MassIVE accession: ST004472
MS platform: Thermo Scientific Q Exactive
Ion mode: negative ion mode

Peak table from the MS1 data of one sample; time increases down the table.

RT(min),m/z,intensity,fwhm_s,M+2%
3.33,140.919,4.6e5,24,-
3.33,157.997,3.2e5,6,-
3.33,330.861,1.9e5,16,106
3.33,296.929,1.7e5,21,-
3.33,294.931,1.7e5,20,-
3.33,188.035,1.1e5,33,-
3.33,182.825,7.6e4,14,-
3.33,301.683,4.4e4,13,-
3.34,71.013,5.4e4,4,-
3.35,253.883,5.7e4,19,-
3.36,135.045,9.7e4,10,-
3.36,94.951,6.4e4,8,-
3.36,80.894,5.2e4,4,-
3.37,80.940,5.3e4,16,-
3.37,78.941,4.4e4,21,-
3.38,158.046,5.1e4,2,-
3.39,255.881,6.6e4,18,-
3.39,303.681,5.9e4,12,-
3.39,256.879,4.3e4,14,-
3.40,115.003,4.4e4,15,-
3.42,135.045,1.0e5,3,-
3.44,95.010,7.1e4,19,-
3.45,190.087,3.5e5,19,-
3.46,164.043,5.4e4,17,-
3.51,94.951,6.6e4,11,-
3.52,157.053,1.4e5,11,-
3.52,81.046,1.1e5,130,-
3.52,146.052,5.9e4,26,-
3.54,95.010,4.8e4,7,-
3.55,156.046,8.1e4,26,-
3.57,114.936,4.7e5,11,-
3.58,156.065,7.9e4,29,-
3.58,157.077,4.5e4,19,-
3.59,157.053,1.6e5,5,-
3.60,361.064,7.3e4,19,-
3.60,218.082,6.9e4,25,-
3.60,309.170,5.5e4,16,-
3.61,447.134,1.5e5,13,-
3.61,221.082,8.0e4,11,-
3.61,442.332,5.2e4,8,-
3.61,129.009,4.9e4,14,-
3.62,176.071,2.6e5,30,-
3.62,143.990,1.5e5,3,-
3.62,120.045,8.2e4,33,-
3.62,169.040,7.7e4,34,-
3.63,159.058,2.2e5,17,-
3.63,144.100,1.7e5,10,-
3.63,92.050,1.6e5,4,-
3.63,132.045,1.4e5,62,-
3.63,146.061,1.1e5,17,-
3.63,336.898,9.4e4,54,-
3.63,267.233,5.7e4,17,-
3.63,129.102,5.0e4,19,-
3.64,253.217,4.0e5,17,-
3.64,169.077,7.0e4,17,-
3.64,188.905,6.4e4,56,-
3.64,225.139,5.2e4,19,-
3.65,143.990,1.7e5,4,-
3.65,211.036,1.4e5,20,-
3.65,255.365,7.2e4,5,-
3.66,280.236,1.2e5,16,-
3.67,248.997,1.2e5,14,-
3.67,414.301,8.4e4,14,-
3.67,300.968,5.7e4,54,-
3.68,255.102,1.1e5,4,-
3.68,254.220,7.0e4,17,-
3.71,164.035,4.7e5,14,-
3.71,92.050,2.0e5,9,-
3.71,269.248,1.5e5,19,-
3.71,258.921,1.4e5,38,-
3.71,277.217,6.2e4,17,-
3.72,242.221,4.6e4,21,-
3.73,105.960,5.5e4,179,-
3.74,255.104,1.0e5,8,-
3.75,96.960,2.5e5,2,-
3.76,200.093,4.4e4,17,-
3.77,255.362,1.1e5,5,-
3.78,143.990,1.0e5,3,-
3.78,181.941,5.5e4,9,-
3.80,158.124,4.1e5,9,-
3.81,157.998,3.8e5,8,-
3.81,264.008,1.6e5,17,-
3.81,255.364,1.0e5,3,-
3.81,144.101,9.9e4,4,-
3.81,255.104,9.6e4,6,-
3.81,295.183,5.3e4,12,-
3.82,158.125,3.1e5,6,-
3.82,356.171,2.1e5,18,-
3.82,221.154,1.8e5,41,-
3.82,257.240,1.4e5,3,-
3.84,236.105,2.5e5,40,-
3.84,220.147,6.5e4,19,-
3.85,135.045,3.8e5,10,-
3.86,241.217,2.2e5,20,-
3.86,257.240,1.1e5,2,-
3.88,96.960,1.1e5,2,-
3.91,135.045,4.7e5,3,-
4.04,181.077,2.8e5,15,-
4.04,105.979,8.6e4,23,-
4.04,145.050,5.1e4,34,-
4.07,219.077,4.1e5,11,-
4.07,249.052,3.2e5,26,-
4.07,157.998,3.2e5,13,-
4.07,179.035,2.6e5,26,-
4.07,112.985,1.6e5,177,-
4.07,198.954,1.3e5,26,-
4.07,213.186,1.2e5,21,-
4.07,276.931,8.2e4,53,-
4.07,339.927,5.8e4,16,-
4.07,222.991,5.4e4,12,-
4.09,162.092,2.5e5,13,-
4.09,158.125,2.5e5,19,-
4.09,221.104,1.3e5,50,-
4.09,150.002,5.7e4,121,-
4.09,401.087,5.5e4,10,-
4.12,214.108,5.2e4,12,-
4.12,215.119,4.3e4,13,-
4.14,146.966,2.0e5,15,-
4.14,108.022,9.9e4,24,-
4.14,105.046,7.5e4,74,-
4.14,205.160,7.0e4,34,-
4.14,301.119,4.8e4,15,-
4.17,203.082,2.6e5,13,-
4.17,132.082,2.3e5,11,-
4.17,239.060,2.2e5,25,-
4.17,118.030,1.9e5,45,-
4.17,165.040,1.7e5,22,-
4.17,96.977,1.2e5,13,-
4.17,98.949,1.1e5,24,-
4.17,155.027,9.0e4,109,-
4.17,313.078,7.4e4,16,-
4.17,161.108,6.2e4,52,-
4.17,235.121,5.1e4,21,-
4.17,100.946,4.9e4,7,-
4.17,163.113,4.8e4,26,-
4.19,185.154,2.6e5,13,-
4.19,107.050,1.2e5,25,-
4.19,196.025,9.6e4,20,-
4.19,291.114,5.2e4,13,-
4.21,159.056,4.6e5,14,-
4.21,151.040,1.5e5,28,-
4.21,249.088,1.3e5,9,-
4.21,191.979,1.2e5,11,-
4.21,205.062,9.7e4,11,-
4.21,191.108,7.8e4,50,-
4.21,287.104,7.6e4,7,-
4.21,201.103,6.6e4,7,-
4.21,417.074,6.3e4,7,-
4.21,312.908,5.7e4,20,-
4.21,120.057,4.4e4,49,-
4.24,269.212,3.7e5,10,-
4.24,429.079,2.8e5,7,-
4.24,181.017,2.3e5,19,-
4.24,74.007,2.3e5,6,-
4.24,135.945,1.7e5,11,-
4.24,413.017,1.3e5,6,-
4.24,166.993,1.3e5,19,-
4.24,253.144,1.3e5,7,-
4.24,418.069,1.2e5,7,-
4.24,512.268,1.2e5,13,-
4.24,193.048,1.2e5,6,-
4.24,391.289,1.1e5,13,-
4.24,147.012,1.1e5,19,-
4.24,627.274,1.1e5,6,-
4.24,108.045,1.1e5,13,-
4.24,84.009,1.0e5,11,-
4.24,137.986,1.0e5,21,-
4.24,418.108,9.6e4,6,-
4.24,293.016,8.9e4,9,-
4.24,168.030,8.3e4,26,-
4.24,352.213,7.6e4,19,-
4.24,137.940,6.9e4,10,-
4.24,156.067,6.9e4,8,-
4.24,145.087,6.6e4,22,-
4.24,152.046,6.3e4,27,-
4.24,331.268,5.5e4,19,-
4.24,121.004,5.3e4,65,-
4.24,295.609,5.2e4,9,-
4.24,138.056,4.8e4,13,-
4.26,166.051,4.8e5,7,-
4.26,287.140,3.5e5,7,-
4.26,131.069,3.5e5,7,-
4.26,131.037,3.2e5,7,-
4.26,329.153,2.9e5,8,32
4.26,699.216,2.7e5,7,-
4.26,299.259,2.7e5,7,-
4.26,118.066,2.4e5,7,-
4.26,391.050,2.3e5,7,-
4.26,92.050,2.2e5,7,-
4.26,187.054,2.0e5,7,-
4.26,99.009,1.4e5,14,-
4.26,145.053,1.3e5,7,-
4.26,367.113,1.3e5,18,-
4.26,293.212,1.1e5,8,-
4.26,167.020,1.1e5,7,-
4.26,330.919,1.1e5,11,-
4.26,415.015,1.1e5,6,-
4.26,113.024,1.1e5,14,-
4.26,209.154,9.2e4,10,-
4.26,160.043,8.7e4,11,-
4.26,248.034,7.9e4,7,-
4.26,227.165,7.7e4,7,-
4.26,122.976,7.6e4,36,-
4.26,241.181,7.6e4,7,-
4.26,158.028,7.5e4,8,-
4.26,88.004,7.1e4,23,-
4.26,255.114,6.9e4,6,-
4.26,193.046,6.9e4,6,-
4.26,227.015,6.6e4,14,-
4.26,200.093,6.3e4,6,-
4.26,74.006,6.2e4,7,-
4.26,331.094,5.8e4,7,-
4.26,106.041,5.7e4,11,-
4.26,309.170,5.5e4,16,-
4.26,113.061,5.3e4,20,-
4.26,114.019,4.9e4,38,-
4.26,180.030,4.8e4,23,-
4.26,269.088,4.8e4,16,-
4.26,221.121,4.5e4,9,-
4.26,227.041,4.3e4,6,-
4.28,93.034,4.7e5,9,-
4.28,297.243,4.3e5,8,-
4.28,128.072,4.3e5,7,-
4.28,162.019,3.6e5,9,-
4.28,165.019,3.3e5,10,-
4.28,173.072,2.7e5,10,-
4.28,165.055,2.4e5,7,-
4.28,323.107,2.2e5,6,-
4.28,349.086,1.8e5,4,-
4.28,84.020,1.5e5,7,-
4.28,281.041,1.3e5,7,-
4.28,213.149,1.3e5,7,-
4.28,155.108,1.2e5,10,-
4.28,327.077,1.1e5,9,-
4.28,305.096,9.7e4,4,-
4.28,663.368,9.3e4,7,-
4.28,92.928,8.9e4,10,-
4.28,139.015,6.4e4,20,-
4.28,215.082,6.3e4,13,-
4.28,94.925,6.0e4,6,-
4.28,119.947,5.6e4,20,-
4.28,173.004,4.9e4,6,-
4.28,201.040,4.4e4,13,-
4.28,173.118,4.2e4,11,-
4.31,235.181,4.8e5,6,-
4.31,146.025,4.6e5,29,-
4.31,155.082,4.5e5,7,-
4.31,183.041,4.0e5,6,-
4.31,307.112,3.8e5,6,-
4.31,271.228,2.9e5,7,-
4.31,255.171,2.4e5,4,-
4.31,199.134,2.3e5,6,-
4.31,130.087,2.0e5,26,-
4.31,313.094,2.0e5,4,-
4.31,149.024,2.0e5,17,-
4.31,185.118,1.9e5,7,-
4.31,311.223,1.5e5,7,-
4.31,217.042,1.4e5,6,-
4.31,211.134,1.4e5,6,-
4.31,141.092,1.3e5,7,-
4.31,189.067,1.2e5,13,-
4.31,233.002,1.2e5,6,-
4.31,167.035,1.1e5,23,-
4.31,201.113,1.0e5,9,-
4.31,313.238,8.7e4,9,-
4.31,176.035,8.3e4,11,-
4.31,185.035,8.2e4,9,-
4.31,163.015,8.0e4,11,-
4.31,169.087,7.9e4,36,-
4.31,127.076,7.8e4,10,-
4.31,192.030,7.5e4,6,-
4.31,203.046,7.3e4,10,-
4.31,183.102,7.0e4,23,-
4.31,117.054,6.8e4,10,-
4.31,187.097,6.7e4,11,-
4.31,185.082,6.7e4,36,-
4.31,170.082,6.4e4,11,-
4.31,112.040,6.0e4,13,-
4.31,178.014,5.8e4,22,-
4.31,189.030,5.6e4,11,-
4.31,127.040,5.5e4,39,-
4.31,178.051,5.5e4,11,-
4.31,200.119,5.3e4,76,-
4.31,330.110,5.1e4,6,-
4.31,309.207,5.1e4,7,-
4.31,141.046,5.1e4,31,-
4.31,123.045,5.0e4,86,-
4.31,175.051,4.8e4,9,-
4.31,142.051,4.6e4,7,-
4.31,103.040,4.5e4,86,-
4.31,134.025,4.4e4,27,-
4.31,167.071,4.3e4,22,-
4.33,156.030,4.5e5,9,-
4.33,279.098,4.3e5,6,-
4.33,267.090,3.9e5,7,-
4.33,762.507,3.6e5,7,-
4.33,85.029,3.2e5,20,-
4.33,738.507,3.1e5,7,-
4.33,184.061,3.0e5,4,-
4.33,790.539,2.8e5,7,-
4.33,154.051,2.7e5,7,-
4.33,98.025,2.6e5,22,-
4.33,218.093,2.4e5,10,-
4.33,170.046,2.0e5,7,-
4.33,140.035,2.0e5,4,-
4.33,195.089,1.8e5,4,-
4.33,215.015,1.5e5,16,-
4.33,150.056,1.4e5,7,-
4.33,214.072,1.4e5,4,-
4.33,124.040,1.3e5,6,-
4.33,161.035,1.3e5,16,-
4.33,181.073,1.3e5,4,-
4.33,196.061,1.2e5,4,-
4.33,134.894,1.1e5,11,-
4.33,742.539,9.3e4,6,-
4.33,94.030,9.1e4,25,-
4.33,157.087,8.8e4,33,-
4.33,714.508,8.0e4,6,-
4.33,122.025,7.5e4,22,-
4.33,137.024,7.0e4,87,-
4.33,113.036,4.7e4,19,-
4.35,183.066,2.6e5,42,-
4.35,165.078,2.2e5,7,-
4.35,263.115,1.5e5,7,-
4.35,261.034,9.3e4,7,-
4.35,137.083,8.5e4,4,-
4.35,146.908,8.4e4,18,-
4.35,324.135,6.7e4,10,-
4.35,231.041,6.0e4,6,-
4.35,217.012,5.9e4,10,-
4.35,99.045,5.3e4,26,-
4.38,116.934,3.3e5,23,-
4.38,297.134,5.9e4,7,-
4.40,96.009,8.3e4,122,-
4.40,197.093,4.3e4,51,-
4.43,194.906,1.1e5,54,-
4.43,894.586,8.3e4,7,-
4.43,892.606,7.2e4,9,-
4.45,870.586,3.5e5,9,10
4.45,868.607,3.2e5,9,11
4.45,336.898,8.2e4,50,-
4.45,279.092,5.3e4,9,-
4.45,306.103,4.3e4,13,-
4.48,866.555,1.2e5,7,-
4.48,864.575,1.0e5,7,-
4.48,174.955,5.5e4,43,-
4.48,193.108,4.4e4,12,-
4.50,840.576,2.7e5,9,12
4.50,166.984,1.0e5,51,-
4.50,232.925,4.8e4,53,-
4.53,842.555,2.5e5,9,20
4.53,168.056,7.6e4,25,-
4.53,251.097,7.1e4,7,-
4.53,281.108,4.9e4,9,-
4.55,187.051,2.5e5,9,-
4.55,844.607,1.0e5,7,-
4.55,295.087,5.7e4,10,-
4.55,232.979,5.2e4,49,-
4.55,172.061,5.1e4,9,-
4.55,136.991,4.8e4,95,-
4.57,846.586,1.1e5,9,-
4.57,130.931,7.4e4,25,-
4.57,100.985,5.3e4,46,-
4.60,181.062,3.7e5,7,-
4.60,95.980,3.2e5,57,-
4.60,96.977,2.3e5,59,-
4.60,818.555,1.6e5,7,20
4.60,816.575,1.4e5,7,19
4.60,120.016,1.2e5,54,-
4.60,78.986,9.9e4,10,-
4.60,156.001,9.5e4,97,-
4.60,80.965,7.3e4,114,-
4.60,96.985,6.0e4,56,-
4.67,258.921,1.4e5,47,-
4.67,146.082,5.1e4,9,-
4.67,77.969,4.8e4,52,-
4.70,154.947,3.9e5,49,-
4.70,120.020,8.4e4,60,-
4.70,173.957,8.4e4,44,-
4.70,217.081,7.1e4,47,-
4.70,156.998,6.1e4,102,-
4.75,94.951,9.4e4,30,-
4.75,159.009,7.3e4,43,-
4.77,276.932,1.0e5,44,-
4.77,278.000,6.2e4,31,-
4.77,135.031,5.5e4,51,-
4.77,165.092,5.4e4,120,-
4.77,194.940,4.7e4,43,-
4.80,235.953,2.8e5,31,-
4.80,300.968,7.5e4,50,-
4.82,196.994,2.6e5,47,-
4.82,95.010,9.6e4,35,-
4.87,157.997,7.0e4,19,-
4.89,124.051,1.9e5,10,-
4.89,134.973,6.3e4,46,-
4.92,221.104,1.0e5,61,-
4.92,105.989,4.4e4,150,-
4.94,209.045,1.7e5,47,-
4.94,158.124,6.9e4,58,-
4.97,109.041,3.3e5,38,-
